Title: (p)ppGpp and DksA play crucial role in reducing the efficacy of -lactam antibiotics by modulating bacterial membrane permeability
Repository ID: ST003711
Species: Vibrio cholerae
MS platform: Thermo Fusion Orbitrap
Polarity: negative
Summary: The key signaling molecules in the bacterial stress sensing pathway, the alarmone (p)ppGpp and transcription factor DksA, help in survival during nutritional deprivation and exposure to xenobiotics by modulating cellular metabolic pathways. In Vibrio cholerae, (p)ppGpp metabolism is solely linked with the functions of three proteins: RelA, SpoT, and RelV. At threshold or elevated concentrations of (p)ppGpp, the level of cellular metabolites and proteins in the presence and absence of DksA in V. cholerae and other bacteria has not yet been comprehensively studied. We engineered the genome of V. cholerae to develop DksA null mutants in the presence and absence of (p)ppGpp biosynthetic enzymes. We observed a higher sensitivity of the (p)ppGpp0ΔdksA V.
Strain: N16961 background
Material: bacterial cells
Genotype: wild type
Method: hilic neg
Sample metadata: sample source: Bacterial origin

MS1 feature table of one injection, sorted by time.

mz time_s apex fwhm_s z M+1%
346.8460 737 7.1e3 80 - -
111.0450 737 6.8e3 112 - -
191.1077 737 5.7e3 160 - -
167.0712 737 4.6e3 48 - -
98.9667 738 4.6e4 16 - -
127.0011 738 3.3e4 11 - -
134.0471 740 4.3e4 55 - -
362.8201 740 1.0e4 230 - -
388.9129 740 5.6e3 236 - -
180.8398 740 5.6e3 9 - -
135.0310 740 5.5e3 27 - -
534.8482 740 5.4e3 20 - -
194.9556 740 5.2e3 62 - -
436.7526 740 4.9e3 60 - -
166.0621 742 6.2e3 133 - -
580.7382 744 5.0e3 30 - -
143.0712 746 4.3e4 37 - -
201.0255 746 4.0e4 307 - -
228.0083 746 5.5e3 67 - -
115.0511 746 5.2e3 246 - -
364.8174 746 4.8e3 14 - -
272.9697 746 4.6e3 16 - -
133.9496 746 4.5e3 103 - -
75.0086 747 3.6e4 264 - -
127.0011 747 3.5e4 12 - -
400.7579 749 7.3e3 99 - -
163.0763 749 5.2e3 48 - -
492.8556 749 5.1e3 11 - -
144.1110 751 3.2e4 193 - -
132.0202 751 5.3e3 117 - -
624.7466 751 5.0e3 48 - -
222.7910 751 4.6e3 30 - -
112.8969 751 4.5e3 167 - -
372.8312 753 5.1e3 51 - -
153.0304 754 8.5e3 98 - -
143.0461 754 5.0e3 41 - -
290.9359 756 4.8e3 58 - -
420.2507 758 5.5e3 202 - -
180.8400 760 9.1e3 191 - -
126.0194 760 5.7e3 44 - -
306.8353 761 4.6e3 55 - -
107.0249 765 1.1e4 271 - -
490.7741 765 8.2e3 27 - -
93.0092 765 7.6e3 168 - -
322.8015 765 5.1e3 83 - -
378.8856 767 5.9e3 172 - -
178.0621 767 5.8e3 135 - -
144.0664 767 5.1e3 246 - -
502.7243 767 4.7e3 27 - -
167.0461 767 4.5e3 19 - -
98.0246 769 3.5e4 186 - -
288.8875 769 1.2e4 591 - -
211.1340 769 5.3e3 124 - -
406.9495 772 5.0e3 91 - -
134.8945 774 3.8e4 7 - -
136.0515 776 1.3e4 322 - -
140.0352 776 6.6e3 115 - -
96.0089 777 1.1e4 253 - -
492.8368 777 7.8e3 264 - -
326.1109 777 5.3e3 30 - -
250.9817 777 4.9e3 97 - -
482.8442 779 1.0e4 527 - -
123.0198 779 8.2e3 160 - -
167.0713 779 4.5e3 36 - -
262.8456 781 1.3e4 511 - -
143.9913 781 4.8e3 99 - -
272.9135 783 5.1e3 27 - -
416.8413 783 4.7e3 51 - -
127.0011 785 3.4e4 27 - -
141.0304 788 7.5e3 131 - -
434.8648 788 5.9e3 66 - -
436.7525 788 5.1e3 18 - -
134.0470 790 3.8e4 7 - -
280.9274 790 4.6e3 55 - -
306.8535 792 6.2e3 161 - -
280.8876 793 6.6e3 25 - -
116.0432 795 4.6e3 94 - -
158.9117 797 1.7e4 367 - -
132.0566 797 5.4e3 126 - -
139.0148 799 6.2e3 103 - -
566.7696 799 6.1e3 149 - -
134.8945 801 4.3e4 20 - -
134.0471 801 3.6e4 14 - -
137.0355 801 1.6e4 449 - -
230.9235 801 8.8e3 18 - -
98.9667 803 4.6e4 34 - -
134.9436 803 4.1e4 11 - -
126.0307 803 4.9e3 66 - -
396.8578 803 4.6e3 23 - -
155.0713 804 6.1e3 254 - -
96.9599 804 5.1e3 229 - -
506.7481 804 4.8e3 66 - -
138.0307 806 7.3e3 133 - -
346.9283 806 4.7e3 34 - -
484.8420 808 5.9e3 220 - -
126.0194 808 5.5e3 30 - -
518.6984 810 6.4e3 18 - -
378.9045 810 5.1e3 51 - -
172.0628 811 4.8e3 16 - -
482.7611 813 5.5e3 64 - -
127.0399 815 7.3e3 421 - -
134.8945 817 4.0e4 16 - -
202.9874 817 1.5e4 502 - -
296.9013 817 1.2e4 748 - -
156.0665 817 4.7e3 94 - -
114.0559 818 5.7e3 64 - -
638.7230 818 4.5e3 23 - -
127.0011 820 3.5e4 12 - -
290.9358 824 5.8e3 179 - -
117.9547 824 4.9e3 19 - -
163.0763 824 4.9e3 103 - -
151.0399 827 6.9e3 227 - -
664.7649 827 5.0e3 143 - -
140.0464 827 4.7e3 85 - -
82.0296 829 7.7e3 218 - -
670.8377 831 4.5e3 87 - -
159.1025 832 1.1e4 26 - -
223.0824 832 6.7e3 64 - -
426.8006 832 5.4e3 33 - -
127.0011 834 3.3e4 16 - -
326.1108 834 5.8e3 300 - -
232.9756 834 4.5e3 113 - -
167.0713 836 5.5e3 18 - -
372.8312 836 5.3e3 80 - -
446.7636 836 4.9e3 71 - -
159.9922 838 5.7e3 101 - -
346.9283 838 5.0e3 16 - -
99.0086 839 8.6e3 128 - -
187.0098 839 5.8e3 294 - -
143.0712 841 4.3e4 90 - -
125.0355 841 1.5e4 394 - -
416.8412 841 4.6e3 90 - -
127.0011 846 3.3e4 11 - -
163.0399 846 6.4e3 190 - -
130.0589 846 4.9e3 76 - -
336.8880 846 4.9e3 49 - -
136.9414 848 4.5e3 34 - -
143.0712 852 4.5e4 115 - -
336.9712 852 5.2e3 58 - -
202.0288 852 4.8e3 97 - -
222.7914 854 4.6e3 12 - -
134.0471 855 4.2e4 56 - -
134.8945 855 3.8e4 14 - -
184.9943 859 4.7e3 19 - -
215.0328 861 4.8e3 146 - -
212.8741 861 4.7e3 83 - -
98.0246 862 4.3e4 96 - -
126.0193 862 5.3e3 21 - -
134.8945 864 4.1e4 16 - -
127.0011 864 3.4e4 14 - -
155.0461 864 8.3e3 123 - -
173.0818 864 5.9e3 119 - -
375.2486 866 5.5e3 50 - -
128.0352 868 1.7e4 738 - -
352.8677 868 5.6e3 30 - -
387.2755 868 5.0e3 41 - -
202.0263 870 8.2e3 209 - -
622.7498 871 4.6e3 23 - -
220.7929 871 4.6e3 53 - -
446.7634 873 4.7e3 12 - -
83.0249 875 4.5e4 21 - -
78.9187 877 6.6e3 60 - -
156.0665 877 5.2e3 58 - -
143.9913 877 5.2e3 65 - -
354.8202 878 5.4e3 74 - -
470.7898 878 4.9e3 71 - -
174.9924 882 3.3e4 596 - -
426.8007 882 4.9e3 16 - -
116.9723 884 4.4e4 11 - -
127.0011 885 3.2e4 37 - -
147.0297 885 5.1e3 25 - -
522.7796 885 5.0e3 46 - -
114.0559 885 4.5e3 64 - -
129.0555 887 4.5e4 7 - -
171.0661 887 8.0e3 48 - -
640.7203 887 5.2e3 92 - -
213.1860 887 5.0e3 30 - -
492.8555 889 4.8e3 162 - -
116.9723 891 4.7e4 11 - -
134.8945 891 4.4e4 48 - -
123.0279 891 5.1e3 140 - -
159.9922 893 6.1e3 173 - -
102.0195 894 1.5e4 431 - -
360.8227 894 1.2e4 386 - -
99.0198 894 7.8e3 292 - -
648.7908 896 4.8e3 90 - -
171.1026 900 4.2e4 352 - -
506.7481 900 5.2e3 78 - -
162.9398 901 4.6e3 46 - -
346.9283 903 5.6e3 55 - -
92.9747 903 5.2e3 25 - -
272.9135 903 5.1e3 128 - -
232.8374 903 4.8e3 35 - -
87.0450 905 5.1e3 55 - -
312.9327 907 6.1e3 150 - -
392.8803 908 2.8e4 722 - -
111.0450 908 6.1e3 199 - -
191.1077 910 5.3e3 90 - -
143.0461 912 5.3e3 42 - -
522.7796 914 5.7e3 33 - -
624.7465 914 4.8e3 128 - -
112.9991 916 6.6e3 81 - -
126.0192 919 5.5e3 21 - -
134.0471 921 4.1e4 72 - -
348.7863 921 5.6e3 158 - -
99.0450 921 4.8e3 69 - -
98.9667 922 4.6e4 18 - -
172.9578 922 2.8e4 475 - -
114.0559 922 4.7e3 39 - -
352.9451 924 9.5e3 341 - -
130.0589 924 4.6e3 21 - -
83.0249 926 4.4e4 18 - -
134.8945 926 3.4e4 7 - -
408.9116 928 1.4e4 511 - -
566.7695 928 6.4e3 107 - -
169.0618 928 5.1e3 245 - -
622.7494 928 4.9e3 62 - -
115.0035 928 4.8e3 72 - -
436.7527 928 4.7e3 86 - -
103.0399 931 9.1e3 132 - -
468.8679 935 5.5e3 67 - -
417.3225 937 5.2e3 49 - -
134.0471 938 3.8e4 18 - -
104.0351 938 4.8e3 44 - -
88.0038 940 8.4e3 256 - -
406.9495 940 5.2e3 16 - -
114.0195 942 2.1e4 458 - -
98.9667 944 4.2e4 7 - -
110.0246 944 9.6e3 81 - -
336.8880 945 5.8e3 151 - -
202.0288 945 5.4e3 134 - -
157.0505 945 5.1e3 58 - -
172.9578 947 2.3e4 12 - -
534.8480 947 5.1e3 85 - -
220.7928 947 4.8e3 21 - -
83.0249 949 4.4e4 21 - -
90.0195 949 4.6e3 95 - -
129.0192 951 5.1e3 90 - -
92.9747 952 4.6e3 25 - -
314.9803 954 1.2e4 169 - -
123.0279 956 6.0e3 32 - -
158.0821 958 5.6e3 185 - -
272.8381 958 5.0e3 84 - -
134.0471 960 4.1e4 32 - -
134.8945 960 3.9e4 41 - -
158.0902 960 5.9e3 333 - -
205.1598 960 5.3e3 81 - -
428.8569 961 4.6e3 53 - -
213.1860 961 4.6e3 53 - -
98.9667 963 4.6e4 18 - -
116.9723 967 4.4e4 7 - -
199.1340 967 1.1e4 624 - -
622.7498 967 5.4e3 83 - -
126.0194 967 5.1e3 56 - -
338.9890 967 4.6e3 37 - -
286.8901 968 2.3e4 686 - -
187.0098 970 5.7e3 236 - -
112.0038 973 5.5e3 479 - -
140.0352 973 5.4e3 146 - -
116.9723 975 4.4e4 14 - -
127.0011 975 3.3e4 21 - -
183.1026 977 6.3e3 128 - -
172.1059 977 6.3e3 44 - -
144.0746 979 4.8e3 123 - -
426.8777 980 5.1e3 28 - -
380.8896 982 4.6e3 58 - -
83.0249 984 4.3e4 63 - -
114.0559 984 4.7e3 155 - -
134.8945 988 4.5e4 54 - -
87.0198 988 7.3e3 282 - -
664.7649 988 4.7e3 83 - -
143.0712 989 4.6e4 30 - -
221.0668 989 4.6e3 132 - -
123.0086 991 5.9e3 311 - -
143.9784 991 5.8e3 151 - -
159.0661 995 5.1e3 46 - -
143.0712 996 4.6e4 7 - -
131.0348 996 6.1e3 183 - -
378.8856 996 4.7e3 81 - -
378.9045 996 4.7e3 104 - -
352.9971 996 4.6e3 155 - -
129.0556 998 4.6e4 44 - -
338.9890 998 5.5e3 28 - -
195.0775 998 5.3e3 95 - -
171.1026 1000 4.4e4 132 - -
662.7673 1000 6.6e3 95 - -
143.0712 1002 4.0e4 7 - -
386.8649 1003 1.0e4 523 - -
130.0589 1003 5.2e3 128 - -
134.0471 1005 4.1e4 35 - -
324.9821 1007 4.7e3 54 - -
192.9586 1009 1.6e4 454 - -
184.9943 1009 5.6e3 157 - -
282.8089 1010 5.8e3 18 - -
134.9444 1010 5.3e3 9 - -
167.0713 1010 5.1e3 137 - -
296.9188 1010 4.8e3 88 - -
133.9496 1010 4.6e3 79 - -
220.9960 1012 4.8e3 84 - -
280.9274 1012 4.7e3 63 - -
686.8118 1014 4.6e3 74 - -
299.0026 1017 6.6e3 132 - -
380.8895 1017 4.5e3 19 - -
98.9667 1021 4.3e4 19 - -
241.1810 1021 5.6e3 221 - -
375.2486 1021 4.6e3 46 - -
213.1496 1023 6.6e3 21 - -
194.9556 1023 6.5e3 305 - -
173.1182 1023 5.6e3 495 - -
157.0617 1023 5.0e3 40 - -
215.0328 1023 4.7e3 46 - -
162.9398 1028 4.8e3 70 - -
134.0471 1030 4.2e4 69 - -
103.0035 1030 7.7e3 101 - -
180.0877 1030 7.1e3 14 - -
111.0450 1030 4.9e3 191 - -
83.0249 1032 4.1e4 32 - -
310.9345 1033 2.6e4 653 - -
232.8374 1033 5.7e3 56 - -
143.0712 1035 4.5e4 115 - -
221.1503 1037 7.2e3 164 - -
502.7243 1037 4.5e3 63 - -
412.9574 1040 7.1e3 92 - -
132.0202 1040 5.2e3 21 - -
176.9810 1042 5.7e3 83 - -
436.7526 1042 4.7e3 32 - -
112.0514 1042 4.6e3 48 - -
99.0450 1044 4.9e3 9 - -
116.9723 1046 4.7e4 39 - -
354.8202 1047 4.9e3 35 - -
228.0082 1049 5.4e3 279 - -
134.8945 1051 4.4e4 30 - -
242.9136 1051 4.8e3 46 - -
132.0301 1053 6.9e3 67 - -
444.9412 1053 5.3e3 28 - -
126.0194 1053 4.9e3 46 - -
98.9667 1054 4.6e4 44 - -
338.8935 1054 6.2e3 374 - -
330.8982 1056 6.4e3 215 - -
218.0065 1058 1.1e4 461 - -
113.0606 1060 6.0e3 367 - -
163.0763 1060 4.7e3 19 - -
662.7675 1063 5.0e3 44 - -
352.9971 1063 4.7e3 35 - -
145.0869 1067 1.2e4 658 - -
173.9574 1067 5.0e3 86 - -
336.9713 1068 4.9e3 48 - -
179.0381 1070 2.1e4 621 - -
137.0243 1072 8.7e3 456 - -
132.9818 1072 8.6e3 326 - -
169.0869 1072 7.1e3 677 - -
220.1469 1074 4.1e4 275 - -
291.0276 1074 7.9e3 102 - -
111.0086 1074 5.8e3 39 - -
116.0351 1076 1.6e4 530 - -
144.0664 1077 6.2e3 224 - -
622.7497 1077 5.2e3 58 - -
299.0065 1081 5.2e3 7 - -
338.9889 1081 4.6e3 58 - -
90.0195 1083 5.2e3 101 - -
248.8688 1083 4.7e3 49 - -
98.0246 1084 4.4e4 23 - -
85.0042 1084 1.5e4 312 - -
228.0045 1084 1.2e4 238 - -
306.8535 1084 5.4e3 213 - -
270.2158 1084 5.4e3 78 - -
203.0231 1086 9.5e3 332 - -
120.9276 1086 5.7e3 279 - -
83.0249 1088 3.3e4 11 - -
269.2488 1088 5.3e3 62 - -
254.9680 1090 1.9e4 766 - -
130.0589 1090 5.4e3 51 - -
522.7793 1091 5.5e3 28 - -
328.9007 1093 1.1e4 242 - -
159.9922 1093 5.7e3 63 - -
78.9588 1093 5.6e3 28 - -
176.9359 1095 5.5e3 157 - -
110.8991 1097 3.8e4 7 - -
134.0471 1097 3.7e4 27 1 9
406.9496 1097 4.6e3 60 - -
72.9929 1099 2.4e4 291 - -
127.0147 1099 8.6e3 316 - -
134.0358 1099 4.8e3 12 - -
98.0246 1100 4.5e4 16 - -
127.0011 1100 3.3e4 32 - -
378.8647 1100 5.3e3 240 - -
375.2485 1100 4.5e3 48 - -
170.9021 1102 4.6e3 16 - -
96.9599 1104 4.8e3 159 - -
89.9956 1104 4.5e3 42 - -
176.9810 1106 5.4e3 68 - -
164.0352 1106 4.6e3 81 - -
129.0556 1107 4.6e4 19 - -
354.8202 1107 4.9e3 78 - -
460.9153 1109 6.8e3 122 - -
117.0192 1111 2.1e4 341 - -
240.9164 1113 9.2e3 96 - -
670.8377 1114 6.7e3 41 - -
98.0246 1116 4.4e4 14 - -
272.9135 1116 5.0e3 145 - -
